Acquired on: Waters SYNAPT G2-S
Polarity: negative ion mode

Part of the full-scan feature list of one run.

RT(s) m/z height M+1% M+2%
388 428.160 8.4e2 - -
392 417.169 2.3e3 - -
392 467.056 2.2e3 - -
392 485.230 2.1e3 - -
392 255.158 2.0e3 - -
392 291.119 1.4e3 - -
392 265.141 6.8e2 - -
396 387.233 2.2e3 - -
396 162.022 2.2e3 - -
396 533.285 1.8e3 - -
396 247.094 1.6e3 - -
396 557.287 1.6e3 - -
396 427.227 9.0e2 - -
396 365.119 8.6e2 - -
396 435.159 8.3e2 - -
396 465.204 7.2e2 - -
400 481.161 2.3e3 - -
400 483.178 2.1e3 - -
400 461.176 1.6e3 - -
400 275.089 1.3e3 - -
400 343.208 1.1e3 - -
400 475.244 9.8e2 - -
400 325.162 9.6e2 - -
400 555.272 7.5e2 - -
400 565.254 7.5e2 - -
400 467.223 7.4e2 - -
400 371.238 6.9e2 - -
400 279.157 6.7e2 - -
400 513.225 6.7e2 - -
405 405.207 2.1e3 - -
405 379.207 1.6e3 - -
405 387.196 1.5e3 - -
405 449.267 1.4e3 - -
405 364.172 1.3e3 - -
405 264.128 1.2e3 - -
405 283.152 9.8e2 - -
405 295.115 8.0e2 - -
409 211.133 2.2e3 - -
409 391.228 2.0e3 - -
409 369.223 1.1e3 - -
409 469.235 1.0e3 - -
409 453.241 9.9e2 - -
409 516.277 9.8e2 - -
409 489.225 8.5e2 - -
412 263.126 2.1e3 - -
412 339.177 1.9e3 - -
412 493.199 1.8e3 - -
412 577.252 1.3e3 - -
412 437.210 1.2e3 - -
412 441.241 9.3e2 - -
412 503.277 6.7e2 - -
412 485.266 6.5e2 - -
417 333.151 2.2e3 - -
417 479.183 2.1e3 - -
417 483.213 2.1e3 - -
417 239.127 1.6e3 - -
417 449.211 1.6e3 - -
417 325.198 1.2e3 - -
417 399.157 1.1e3 - -
417 403.225 9.6e2 - -
417 232.057 8.9e2 - -
417 313.199 8.1e2 - -
417 439.225 7.9e2 - -
417 584.222 6.5e2 - -
421 499.245 1.8e3 - -
421 402.188 1.1e3 - -
421 351.213 1.1e3 - -
421 463.189 9.3e2 - -
421 339.212 5.7e2 - -
425 493.235 2.1e3 - -
425 241.142 2.0e3 - -
425 348.181 2.0e3 - -
425 495.250 1.6e3 - -
425 289.616 1.1e3 - -
425 341.193 1.0e3 - -
425 443.257 9.1e2 - -
425 442.252 8.6e2 - -
425 455.258 8.0e2 - -
425 327.214 7.6e2 - -
425 367.172 6.2e2 - -
429 238.075 2.3e3 40 -
429 343.171 2.0e3 - -
429 469.200 1.2e3 - -
429 433.238 1.2e3 - -
429 479.257 8.7e2 - -
429 478.256 7.7e2 - -
429 501.299 5.8e2 - -
434 517.291 1.8e3 - -
434 419.258 7.1e2 - -
438 353.228 2.4e3 - -
438 297.167 2.1e3 - -
438 245.065 1.7e3 31 -
438 333.188 1.6e3 - -
438 420.226 1.5e3 - -
438 481.273 1.2e3 - -
438 465.205 9.7e2 - -
438 503.316 8.5e2 - -
441 582.254 2.2e3 - -
441 447.251 2.0e3 - -
441 611.368 1.8e3 - -
